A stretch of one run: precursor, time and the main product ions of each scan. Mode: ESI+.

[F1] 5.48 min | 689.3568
120.081 974
129.102 622
136.074 551
155.079 567
159.092 999
159.113 977
217.133 996
268.164 725
367.234 581
632.376 683

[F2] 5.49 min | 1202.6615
318.178 371
429.271 916
528.266 441
532.277 281
546.294 294
559.313 274
774.395 999
775.418 357
1071.552 412
1202.664 427

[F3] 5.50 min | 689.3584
129.103 623
159.111 666
173.130 489
187.109 999
209.092 477
260.104 529
268.162 701
326.170 432
531.793 623
632.373 661

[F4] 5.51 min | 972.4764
110.070 388
120.082 450
129.104 555
169.134 420
187.102 402
351.203 375
501.184 651
572.217 999
643.263 589
756.338 627

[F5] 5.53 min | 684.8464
110.071 766
129.102 826
159.114 327
173.132 386
187.068 352
197.125 412
243.126 282
286.146 391
622.028 999
623.012 275

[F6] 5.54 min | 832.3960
120.079 999
129.102 548
147.113 758
159.089 569
186.125 415
243.131 356
399.177 333
558.244 415
597.184 333
832.404 410

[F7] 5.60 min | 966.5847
187.144 534
201.122 541
244.165 999
296.197 659
314.204 405
325.184 378
357.248 750
385.243 514
736.439 397
966.586 752

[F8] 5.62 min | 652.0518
110.072 432
120.082 641
129.102 999
173.128 359
175.115 415
186.124 398
187.144 792
215.140 356
244.162 392
260.104 490

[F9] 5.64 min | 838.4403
120.079 690
129.102 805
187.105 542
200.101 789
271.174 519
386.200 554
462.269 478
632.376 999
633.378 619
838.446 500

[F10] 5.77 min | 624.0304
393.969 22
475.991 25
477.987 40
540.005 100
558.015 33
622.029 999

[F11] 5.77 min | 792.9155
319.238 143
337.250 334
462.265 999
463.267 406
464.267 156
480.276 254
500.209 365
518.218 132
538.277 182
554.247 175

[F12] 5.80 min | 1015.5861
319.235 120
337.250 448
338.253 144
462.263 999
463.267 294
464.265 185
480.276 372
481.281 149
498.289 284
516.294 197

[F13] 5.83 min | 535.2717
148.003 999
395.253 301
413.262 409
462.266 849
463.268 362
484.246 546
500.210 338
502.258 427
518.223 241
520.266 262

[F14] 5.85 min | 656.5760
143.117 251
173.129 999
174.131 165
201.122 267
219.078 485
286.139 322
316.146 269
358.708 213
554.239 185
630.997 166

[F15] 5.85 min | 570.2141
110.072 330
160.042 342
514.180 360
516.186 999
534.200 742
535.195 288
552.210 386
554.242 358
555.250 306
570.216 295

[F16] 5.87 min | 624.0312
393.969 30
455.987 21
477.988 35
540.005 102
558.016 40
622.028 999

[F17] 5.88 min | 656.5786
171.075 499
173.129 999
201.123 517
219.079 783
229.113 297
288.135 315
316.150 299
358.712 299
554.247 360
555.238 305

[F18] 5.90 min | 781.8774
129.100 295
173.128 976
200.137 303
201.125 640
219.078 354
300.157 290
316.144 314
413.266 344
462.265 999
480.279 299

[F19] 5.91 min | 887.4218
129.101 173
462.266 312
463.274 118
464.280 132
480.265 131
538.264 135
554.241 136
555.252 121
761.399 122
887.421 999

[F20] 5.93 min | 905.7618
129.104 999
136.075 400
186.122 320
201.118 346
227.136 297
228.132 550
337.249 297
462.267 761
503.249 281
554.247 478

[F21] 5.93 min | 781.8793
120.081 376
159.089 263
173.129 999
201.121 453
462.269 569
463.268 270
480.288 423
538.282 323
609.823 332
683.608 286

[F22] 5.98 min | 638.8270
120.079 244
201.126 176
213.091 131
229.152 999
230.159 158
251.149 433
286.136 123
398.215 352
432.202 153
554.239 147

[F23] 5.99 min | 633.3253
120.082 435
129.102 326
155.078 316
159.092 292
159.114 999
173.134 300
217.079 419
226.121 295
245.073 539
554.246 350

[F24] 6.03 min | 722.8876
129.102 640
141.101 385
169.059 380
169.095 364
187.071 982
260.192 371
375.222 327
397.213 420
573.313 999
573.814 590

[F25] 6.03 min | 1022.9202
129.102 299
216.108 295
229.153 285
244.106 409
357.155 419
358.149 353
373.187 287
471.197 666
542.230 999
705.298 409

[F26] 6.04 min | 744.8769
120.079 503
129.103 691
130.047 496
136.077 378
147.076 999
243.134 392
248.096 438
342.186 385
462.267 416
741.349 376

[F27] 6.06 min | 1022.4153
120.080 440
129.100 829
203.090 503
244.104 375
358.158 404
462.262 999
463.279 412
471.196 545
542.232 829
709.238 370

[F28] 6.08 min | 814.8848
120.081 554
129.103 609
136.074 359
173.128 999
201.121 559
289.087 273
316.149 640
346.106 291
462.266 309
554.250 288

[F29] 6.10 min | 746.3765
120.080 723
129.101 999
187.144 330
199.180 293
215.096 370
260.102 303
298.135 261
344.174 320
554.247 420
646.292 299

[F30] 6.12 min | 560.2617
110.069 174
136.075 143
281.226 144
295.238 172
296.255 152
337.244 197
338.253 146
524.235 234
558.258 163
560.260 999

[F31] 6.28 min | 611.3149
96.048 258
124.077 369
133.087 270
136.074 265
196.091 330
201.120 999
375.199 270
554.241 394
572.222 479
573.219 265

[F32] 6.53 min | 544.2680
319.242 94
506.227 75
508.247 244
518.205 69
526.254 243
536.211 72
538.248 198
539.241 76
542.246 94
544.265 999

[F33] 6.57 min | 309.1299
163.969 398
181.980 184
199.984 190
204.967 220
222.077 163
222.981 167
240.997 222
246.006 182
292.046 165
309.129 999

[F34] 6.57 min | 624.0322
393.969 35
413.977 24
455.987 27
475.992 35
477.988 51
540.004 124
541.005 20
558.015 46
622.028 999
624.035 25

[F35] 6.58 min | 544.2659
321.247 109
321.269 105
506.248 161
508.237 224
510.238 111
526.255 190
538.251 135
539.260 144
542.251 171
544.264 999

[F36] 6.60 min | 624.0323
393.970 31
455.988 25
475.991 25
477.988 49
540.005 109
558.017 34
622.029 999
624.033 27

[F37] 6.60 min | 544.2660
120.082 170
321.253 155
502.228 201
506.238 228
508.234 181
509.245 271
526.257 204
527.257 134
539.263 232
544.268 999

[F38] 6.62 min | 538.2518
148.004 141
413.267 96
484.246 89
502.234 198
503.232 77
504.221 56
520.239 406
521.246 87
522.260 52
538.251 999

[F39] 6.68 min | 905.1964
120.076 610
129.101 999
130.065 326
136.075 716
159.088 457
201.126 364
216.135 367
254.155 321
464.274 542
663.352 336

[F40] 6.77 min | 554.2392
173.124 165
181.063 141
373.019 150
445.198 165
475.332 156
481.204 157
502.296 167
518.208 283
536.230 176
554.244 999

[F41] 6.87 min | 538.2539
148.001 352
171.111 188
413.259 264
414.264 166
458.740 132
465.259 195
486.283 175
502.255 164
504.236 197
538.251 999

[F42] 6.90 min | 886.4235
110.070 504
120.080 579
129.101 951
136.077 390
159.089 538
173.127 999
201.124 564
219.077 466
245.088 351
286.137 354

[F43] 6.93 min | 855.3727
104.052 221
120.078 351
129.102 999
136.075 477
173.129 911
201.122 550
215.133 269
219.077 261
286.145 210
316.146 322

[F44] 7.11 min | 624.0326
393.971 21
475.993 26
477.988 51
540.004 130
541.006 20
558.016 44
622.029 999
624.031 25

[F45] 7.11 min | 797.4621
110.072 470
120.079 460
129.103 720
136.073 560
141.016 519
173.131 325
199.182 330
239.116 332
423.362 999
441.371 682

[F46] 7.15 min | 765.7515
120.081 374
129.102 999
159.068 287
169.132 239
173.130 260
203.105 257
211.145 264
243.130 299
277.171 276
423.362 360

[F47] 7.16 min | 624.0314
393.969 29
415.971 26
455.986 25
475.993 28
477.989 51
540.005 116
558.016 37
622.029 999
624.033 29

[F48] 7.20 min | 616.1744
149.136 96
498.146 143
536.228 88
537.263 127
557.161 309
559.212 98
568.601 86
611.356 85
614.154 102
616.172 999

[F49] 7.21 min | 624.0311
393.971 28
455.985 33
475.992 33
477.988 48
540.005 122
558.015 42
622.029 999
624.032 26

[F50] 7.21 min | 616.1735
120.086 106
144.090 97
203.101 165
520.260 110
540.284 101
555.158 166
557.163 509
558.149 185
558.193 128
616.177 999

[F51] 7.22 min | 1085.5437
129.104 277
136.074 235
163.060 198
173.125 251
174.086 223
187.106 278
227.102 195
357.141 277
423.362 999
972.027 262

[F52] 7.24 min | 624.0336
393.970 29
413.975 21
415.972 21
455.987 28
475.991 34
477.990 53
540.005 130
558.016 48
622.029 999
624.033 34

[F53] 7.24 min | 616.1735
402.089 87
455.986 91
481.741 89
502.252 94
555.161 107
557.159 839
558.168 195
577.222 112
614.176 112
616.174 999

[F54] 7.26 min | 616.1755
474.149 62
498.147 73
503.298 62
520.260 89
557.163 508
558.167 165
559.157 80
573.239 77
614.183 68
616.174 999

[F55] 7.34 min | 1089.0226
129.102 999
156.074 411
201.120 781
229.118 428
258.110 456
300.123 456
326.132 415
334.180 448
423.357 444
507.128 925

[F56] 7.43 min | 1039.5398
141.015 153
145.048 361
159.111 197
201.120 150
217.196 187
405.348 294
423.359 999
424.366 251
441.365 141
567.402 232

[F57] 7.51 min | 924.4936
129.101 699
136.077 343
145.050 577
183.111 647
189.164 375
201.124 371
212.104 411
423.359 999
424.358 362
509.257 347

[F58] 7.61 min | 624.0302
393.969 37
455.988 29
475.993 33
477.988 51
540.005 137
541.012 23
558.016 42
622.029 999
624.032 32

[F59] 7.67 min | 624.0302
331.956 22
393.969 28
413.977 21
455.986 30
475.993 30
477.988 55
540.006 152
558.014 42
622.029 999
624.032 25

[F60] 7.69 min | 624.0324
393.971 41
415.970 24
455.987 34
475.993 35
477.988 51
540.005 130
541.008 23
558.016 49
622.028 999
624.031 28

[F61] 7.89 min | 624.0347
393.971 35
455.986 24
475.991 28
477.988 48
540.005 112
558.015 45
622.029 999
624.033 34

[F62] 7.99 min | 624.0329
393.971 34
413.974 27
475.992 22
477.986 47
540.006 126
558.015 39
622.029 999
624.032 25

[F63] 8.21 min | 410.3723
137.131 178
337.194 209
338.342 361
339.345 226
348.327 255
358.305 331
376.320 999
377.321 411
393.353 230
410.369 257

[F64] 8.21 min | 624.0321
393.969 25
455.986 23
475.994 25
477.987 44
540.005 130
558.013 42
622.029 999
624.031 24

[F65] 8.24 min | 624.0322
393.969 30
413.976 22
455.986 27
475.994 28
477.989 47
540.004 122
541.009 22
558.015 41
622.028 999
624.032 27

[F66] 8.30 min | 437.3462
112.090 209
158.093 215
161.130 211
175.116 236
184.072 227
189.164 249
203.185 220
299.255 249
420.315 215
437.344 999

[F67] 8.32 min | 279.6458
104.108 431
110.975 213
118.920 233
125.000 797
136.930 405
162.948 339
166.061 394
180.956 271
184.073 999
240.096 510

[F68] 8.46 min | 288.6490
124.999 467
136.930 306
184.072 999
192.957 208
196.928 234
210.967 265
237.993 328
240.100 303
256.002 218
258.005 216

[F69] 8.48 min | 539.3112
104.107 321
146.981 234
184.072 76
240.097 43
337.272 139
473.196 46
483.245 999
484.248 91
502.326 57
539.313 36

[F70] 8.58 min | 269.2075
118.919 533
124.998 232
136.930 999
154.943 430
156.892 223
162.945 487
177.003 250
192.956 250
210.965 193
228.978 299

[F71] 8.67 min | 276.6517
104.109 224
112.991 321
124.999 248
136.930 232
154.938 236
162.947 194
172.953 187
180.955 182
184.072 999
210.964 194

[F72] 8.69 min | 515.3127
104.107 381
146.981 153
184.073 83
240.100 48
313.272 303
459.247 999
460.250 93
478.327 134
485.776 52
515.308 77

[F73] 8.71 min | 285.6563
104.106 356
112.990 545
118.921 238
136.928 500
154.941 297
162.946 225
172.952 194
180.956 216
184.072 999
210.966 251

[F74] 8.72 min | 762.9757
104.107 995
105.107 175
184.074 415
459.249 758
478.322 251
486.274 189
496.339 434
515.314 331
515.808 267
518.318 999

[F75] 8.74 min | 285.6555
104.107 529
112.990 500
118.922 381
125.001 400
136.930 706
162.944 406
180.958 485
184.072 999
192.955 583
210.968 512

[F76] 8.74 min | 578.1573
104.107 999
112.988 353
162.944 332
184.071 448
277.152 273
331.217 267
422.025 258
431.200 357
478.253 332
518.314 305

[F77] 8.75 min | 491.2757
98.986 159
104.106 124
155.010 200
184.074 999
267.056 84
286.711 83
313.281 102
337.276 116
425.511 93
449.192 149

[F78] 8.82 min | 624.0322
393.971 22
455.988 24
475.993 36
477.990 58
540.004 128
558.016 43
622.028 999
624.031 34

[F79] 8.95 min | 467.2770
98.985 125
155.006 251
156.011 183
167.048 156
296.294 222
313.208 124
313.275 402
314.276 156
327.288 999
328.296 214

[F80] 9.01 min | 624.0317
393.969 28
413.977 22
415.971 21
455.989 25
475.993 22
477.987 45
540.006 135
558.014 42
622.029 999
624.032 22

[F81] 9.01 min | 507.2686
104.106 180
155.014 69
173.017 65
176.991 89
184.074 999
195.002 100
313.270 136
327.284 69
337.271 142
507.265 104

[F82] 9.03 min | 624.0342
393.970 29
455.988 24
475.996 33
477.988 55
540.006 122
558.017 38
622.029 999
624.034 32

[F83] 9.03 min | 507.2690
104.107 298
125.000 92
166.061 46
184.072 999
195.002 63
258.107 52
313.278 62
327.285 63
337.273 83
492.343 51

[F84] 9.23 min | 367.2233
118.080 626
122.101 999
124.115 473
143.082 599
146.102 619
149.119 473
206.994 460
303.028 473
365.270 619
367.221 579

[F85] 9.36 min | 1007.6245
184.073 97
341.304 996
342.307 214
421.270 130
464.312 358
465.316 96
482.323 999
483.326 305
524.369 250
525.366 101

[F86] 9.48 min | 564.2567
104.110 258
192.961 222
210.964 353
459.214 786
468.227 374
477.231 999
495.235 435
534.249 384
561.402 665
562.398 596

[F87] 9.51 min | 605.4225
262.045 55
339.675 60
343.301 53
349.155 53
459.221 86
477.230 151
478.088 55
534.250 136
546.331 55
605.420 999

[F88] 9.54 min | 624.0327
393.970 28
413.976 23
415.971 23
455.987 24
475.993 34
477.988 45
540.006 115
558.016 49
622.029 999
624.036 27

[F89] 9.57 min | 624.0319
331.952 22
393.972 25
413.976 20
455.986 30
475.994 25
477.989 53
540.005 113
558.015 43
622.029 999
624.030 22

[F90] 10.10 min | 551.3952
112.027 316
131.002 928
149.012 425
197.118 695
206.122 267
243.141 476
319.194 645
337.205 871
374.258 999
374.757 505

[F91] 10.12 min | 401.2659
107.086 229
119.084 216
129.070 204
143.081 230
157.100 267
185.131 206
293.223 216
311.232 243
399.309 292
401.264 999

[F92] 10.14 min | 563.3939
131.001 561
149.013 259
197.117 396
209.118 999
319.196 320
337.206 249
343.193 276
374.258 231
386.256 644
386.758 330

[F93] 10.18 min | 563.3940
131.001 508
197.119 318
209.118 807
243.140 334
319.195 320
337.204 540
343.192 227
374.257 414
386.256 999
386.759 688

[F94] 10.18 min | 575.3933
131.000 459
149.011 203
209.117 999
221.118 353
337.213 257
343.194 458
386.254 284
386.760 309
398.255 420
398.758 413

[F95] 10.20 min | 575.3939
131.003 294
163.095 170
209.118 999
243.137 187
337.206 244
343.193 532
386.256 493
386.763 264
398.251 555
398.757 489

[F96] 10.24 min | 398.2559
98.975 310
115.962 522
129.066 297
131.002 999
163.087 278
172.097 307
209.117 615
343.192 888
361.209 618
367.189 408

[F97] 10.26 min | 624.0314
393.971 29
413.976 24
415.973 20
455.987 23
475.993 30
477.987 54
540.006 130
558.015 45
622.029 999
624.034 30

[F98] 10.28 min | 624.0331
393.970 45
413.974 22
415.973 21
455.987 30
475.994 20
477.987 47
540.005 131
558.012 59
622.029 999
624.034 34

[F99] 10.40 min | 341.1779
111.980 84
112.995 81
135.116 124
183.032 95
211.064 97
251.093 85
317.181 153
335.190 88
335.218 115
341.178 999

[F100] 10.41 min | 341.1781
107.085 110
110.977 95
165.018 126
183.034 157
184.039 94
193.060 113
211.061 119
263.099 97
317.173 112
341.175 999

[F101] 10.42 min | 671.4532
317.179 278
319.190 72
335.180 82
337.198 141
341.178 999
342.178 191
357.240 78
359.179 140
396.312 71
622.013 122

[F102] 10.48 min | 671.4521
233.028 120
313.208 117
316.081 130
317.183 250
335.188 159
337.200 319
341.177 999
432.676 118
558.030 151
622.025 186

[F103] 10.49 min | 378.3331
119.086 252
147.115 287
177.164 201
185.135 225
192.028 223
216.977 334
301.197 219
313.207 210
341.175 404
378.332 999

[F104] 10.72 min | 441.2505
183.039 242
205.996 147
313.275 262
319.193 248
321.207 639
322.209 156
337.209 260
339.219 999
357.230 186
395.241 156

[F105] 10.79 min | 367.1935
97.968 127
105.006 82
119.017 97
147.049 115
191.035 134
219.068 102
222.054 78
231.076 94
282.177 72
367.194 999

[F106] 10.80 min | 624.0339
393.967 27
455.986 23
475.994 26
477.989 38
540.006 111
558.015 43
622.029 999
624.035 24

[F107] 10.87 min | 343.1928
97.968 131
119.018 103
134.102 88
183.032 147
211.064 87
319.193 386
321.232 95
337.200 272
338.205 159
343.191 999

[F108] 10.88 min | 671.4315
343.192 106
344.195 41
351.215 39
361.210 20
367.194 999
368.197 193
369.202 31
385.207 34

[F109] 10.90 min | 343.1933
95.084 138
110.975 182
119.018 126
287.234 232
305.212 139
319.193 450
320.203 209
337.204 877
338.200 206
343.192 999

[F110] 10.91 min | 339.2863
130.997 286
140.994 249
153.021 215
164.999 200
170.993 358
186.989 261
199.003 241
319.195 796
320.198 256
337.203 999

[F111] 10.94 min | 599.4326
303.211 43
319.193 936
320.196 240
321.224 51
337.203 999
338.208 236
339.209 47
355.213 143
360.220 36
543.336 79

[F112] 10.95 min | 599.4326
146.984 30
303.212 33
319.193 794
320.197 169
337.204 999
338.207 228
339.208 26
355.214 103
356.219 58
543.340 81

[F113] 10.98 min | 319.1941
91.054 109
95.087 103
105.000 128
110.975 262
132.095 95
133.032 134
161.132 140
190.053 94
239.097 109
319.194 999

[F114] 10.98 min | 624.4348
343.194 206
344.195 45
361.202 45
393.969 35
475.991 35
477.989 55
540.005 154
541.009 29
558.013 54
622.028 999

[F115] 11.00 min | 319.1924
97.972 133
109.003 121
110.974 266
149.139 175
171.031 158
191.108 124
221.089 160
245.233 146
303.204 131
319.195 999

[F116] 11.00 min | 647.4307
327.216 73
343.193 565
344.193 142
361.204 114
367.193 999
368.199 217
369.196 54
369.221 65
385.198 71
629.453 53

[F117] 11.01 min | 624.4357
343.194 135
344.198 36
393.970 44
455.985 28
475.993 31
477.987 47
540.005 154
541.009 29
558.014 45
622.029 999

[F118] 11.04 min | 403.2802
247.929 129
265.073 92
319.191 663
327.218 145
337.203 999
338.200 109
343.191 347
367.195 108
373.970 114
403.284 118

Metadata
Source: Mus musculus
Mass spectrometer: maXis
Preparation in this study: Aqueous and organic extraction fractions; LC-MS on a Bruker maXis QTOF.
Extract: aqueous
Title: Mouse dataset
Repository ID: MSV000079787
